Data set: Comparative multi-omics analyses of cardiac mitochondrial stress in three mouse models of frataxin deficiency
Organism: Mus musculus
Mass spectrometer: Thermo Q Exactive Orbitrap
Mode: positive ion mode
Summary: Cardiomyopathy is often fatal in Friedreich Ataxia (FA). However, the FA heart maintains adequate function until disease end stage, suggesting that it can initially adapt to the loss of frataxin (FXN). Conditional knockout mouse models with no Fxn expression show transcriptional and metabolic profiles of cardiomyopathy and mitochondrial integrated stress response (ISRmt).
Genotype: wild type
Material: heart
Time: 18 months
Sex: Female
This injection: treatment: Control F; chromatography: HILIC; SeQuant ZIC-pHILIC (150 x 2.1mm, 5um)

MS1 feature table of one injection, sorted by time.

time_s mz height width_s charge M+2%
38 140.071 4.7e4 10 - -
43 140.070 3.7e4 12 - -
47 140.071 3.8e4 12 - -
49 301.162 4.2e4 54 - -
50 186.995 1.8e5 34 - -
50 268.998 1.6e5 40 - -
50 215.125 7.2e4 22 - -
50 173.078 4.7e4 82 - -
50 351.002 4.2e4 48 - -
50 129.139 3.6e4 49 - -
58 284.972 4.0e4 44 - -
61 140.070 3.8e4 10 - -
85 140.071 4.6e4 19 - -
86 81.047 3.8e4 31 - -
87 360.181 3.7e4 42 - -
94 281.971 4.4e4 80 - -
94 196.994 4.2e4 91 - -
106 80.948 4.1e4 64 - -
107 708.512 7.2e4 6 - -
107 83.063 4.1e4 9 - -
107 637.306 3.6e4 6 - -
107 721.507 3.6e4 5 - -
108 654.332 1.8e5 10 1 -
108 680.481 7.8e4 8 1 -
108 663.454 5.8e4 6 1 -
109 554.176 4.8e4 16 - -
109 538.164 4.2e4 8 - -
111 449.349 4.5e5 8 1 -
111 616.463 3.1e5 11 1 -
111 434.313 2.7e5 10 - -
111 463.364 1.6e5 8 1 -
111 484.347 1.4e5 10 1 -
111 563.377 1.4e5 14 - -
111 674.505 7.8e4 9 - -
111 396.104 6.6e4 5 - -
111 477.380 5.9e4 6 - -
111 435.308 5.2e4 7 - -
111 414.215 4.9e4 9 - -
111 628.195 4.9e4 10 - -
111 540.411 4.8e4 10 - -
111 505.411 4.5e4 6 - -
111 612.183 4.3e4 24 - -
112 482.369 2.0e5 11 1 -
112 398.241 1.2e5 11 - -
112 426.305 8.9e4 7 - -
112 556.406 5.5e4 11 - -
112 542.390 4.7e4 8 - -
112 83.058 4.5e4 116 - -
113 327.100 1.3e5 14 - -
113 536.166 1.1e5 30 1 -
113 325.201 4.3e4 7 - -
114 424.327 3.3e5 14 1 -
114 498.364 2.8e5 12 1 -
114 483.353 2.2e5 10 - -
114 334.202 1.3e5 16 - -
114 353.156 5.1e4 11 - -
114 796.570 4.4e4 7 - -
116 528.411 2.2e5 14 1 -
116 521.309 2.2e5 10 1 -
116 460.271 1.6e5 19 1 -
116 768.538 1.3e5 11 1 -
116 415.211 1.1e5 12 - -
116 594.308 9.5e4 10 - -
116 432.251 7.5e4 9 - -
116 544.406 5.9e4 12 - -
116 392.254 5.1e4 9 - -
117 470.369 4.9e5 16 1 -
117 432.238 4.7e5 12 1 -
117 404.207 3.1e5 14 1 -
117 366.285 2.3e5 15 - -
117 584.397 1.9e5 10 1 -
117 486.364 1.6e5 14 - -
117 599.263 1.3e5 12 - -
117 387.193 1.1e5 14 - -
117 301.215 1.1e5 7 - -
117 589.352 9.9e4 9 - -
117 567.370 7.5e4 6 - -
117 357.278 6.6e4 6 - -
117 572.326 6.0e4 7 - -
117 542.671 5.9e4 7 - -
117 396.295 4.8e4 7 - -
117 110.582 4.7e4 10 - -
117 404.220 4.5e4 9 - -
117 284.188 3.7e4 5 - -
118 311.126 3.3e5 16 1 -
118 352.153 3.2e5 16 - -
118 387.180 2.7e5 12 1 -
118 531.325 8.5e4 19 - -
118 527.661 6.5e4 11 - -
118 412.290 5.1e4 11 - -
118 622.339 4.1e4 7 - -
119 195.138 7.0e4 12 - -
121 463.266 3.6e5 15 1 -
121 738.446 2.8e5 19 2 -
121 405.225 2.7e5 12 - -
121 428.322 2.1e5 14 1 -
121 509.312 1.6e5 16 2 -
121 387.235 1.4e5 14 - -
121 291.216 1.4e5 12 - -
121 760.461 1.4e5 16 2 -
121 414.306 1.3e5 11 - -
121 442.362 1.1e5 11 - -
121 458.332 1.1e5 11 - -
121 622.401 9.9e4 16 - -
121 472.348 8.0e4 14 - -
121 666.427 7.9e4 10 - -
121 423.777 7.8e4 14 - -
121 289.201 7.7e4 6 - -
121 354.249 7.1e4 11 - -
121 96.072 4.2e4 6 - -
122 716.435 4.3e5 14 2 -
122 487.299 3.4e5 16 2 -
122 443.774 3.3e5 16 2 -
122 308.243 2.6e5 14 1 -
122 465.788 2.3e5 19 - -
122 306.264 1.5e5 14 - -
122 445.289 1.2e5 12 2 -
122 293.196 1.1e5 14 - -
122 512.985 1.0e5 7 - -
122 352.269 9.8e4 12 - -
122 445.233 9.4e4 14 - -
122 607.874 8.0e4 22 - -
122 526.359 7.7e4 9 - -
122 467.301 7.4e4 12 - -
122 504.302 6.7e4 11 - -
122 542.337 6.4e4 11 - -
122 250.165 5.4e4 12 - -
122 396.104 3.9e4 10 - -
123 233.175 2.4e5 14 - -
123 370.280 1.6e5 11 - -
123 310.222 1.2e5 16 - -
123 466.175 8.5e4 14 - -
123 307.211 7.7e4 11 - -
123 328.158 6.9e4 7 - -
123 219.187 6.3e4 10 - -
123 398.275 5.1e4 9 - -
123 279.180 4.0e4 7 - -
123 213.148 4.0e4 6 - -
124 401.262 2.3e5 16 2 -
124 347.183 1.6e5 10 - -
124 423.275 1.6e5 17 - -
124 400.249 1.5e5 12 - -
124 249.133 1.5e5 9 - -
124 784.490 1.3e5 16 - -
124 329.193 1.3e5 11 - -
124 266.160 1.2e5 9 - -
124 782.469 1.1e5 19 2 -
124 231.159 8.3e4 7 - -
124 444.317 7.3e4 11 - -
124 296.207 7.1e4 32 - -
124 288.290 6.7e4 17 - -
124 313.199 6.7e4 14 - -
124 230.175 5.9e4 24 - -
124 238.165 5.8e4 20 - -
124 308.207 5.8e4 14 - -
124 406.228 5.0e4 7 - -
124 527.995 4.5e4 10 - -
126 465.286 4.9e5 17 1 -
126 249.170 3.1e5 10 - -
126 824.485 3.0e5 20 1 -
126 490.322 2.6e5 12 - -
126 266.196 2.3e5 11 - -
126 534.348 1.9e5 12 - -
126 416.249 1.8e5 11 - -
126 740.464 1.8e5 17 - -
126 400.290 1.7e5 12 - -
126 578.375 1.5e5 14 1 -
126 868.511 1.5e5 19 1 -
126 697.441 1.3e5 16 - -
126 356.264 1.3e5 10 - -
126 228.196 9.2e4 11 - -
126 281.186 7.6e4 10 - -
126 741.388 7.6e4 12 - -
126 294.191 7.5e4 7 - -
126 383.266 7.3e4 20 - -
126 912.537 6.8e4 21 - -
126 368.720 6.7e4 15 - -
126 250.201 5.6e4 10 - -
127 217.107 2.8e5 12 - -
127 372.223 2.8e5 10 - -
127 235.154 1.8e5 16 - -
127 207.159 1.4e5 11 - -
127 239.089 1.1e5 7 - -
127 295.211 9.7e4 11 - -
127 312.238 8.9e4 15 - -
127 468.317 8.9e4 14 - -
127 271.152 6.9e4 10 - -
127 173.081 6.5e4 10 - -
127 430.301 6.4e4 11 - -
127 224.186 4.9e4 6 - -
127 216.159 4.7e4 12 - -
128 379.249 3.0e5 16 2 -
128 175.133 1.9e5 10 - -
128 355.220 1.3e5 13 1 -
128 386.275 1.3e5 11 - -
128 390.733 1.0e5 12 - -
129 328.197 3.1e5 9 - -
129 446.296 2.9e5 12 - -
129 402.270 2.1e5 14 - -
129 697.361 1.6e5 13 - -
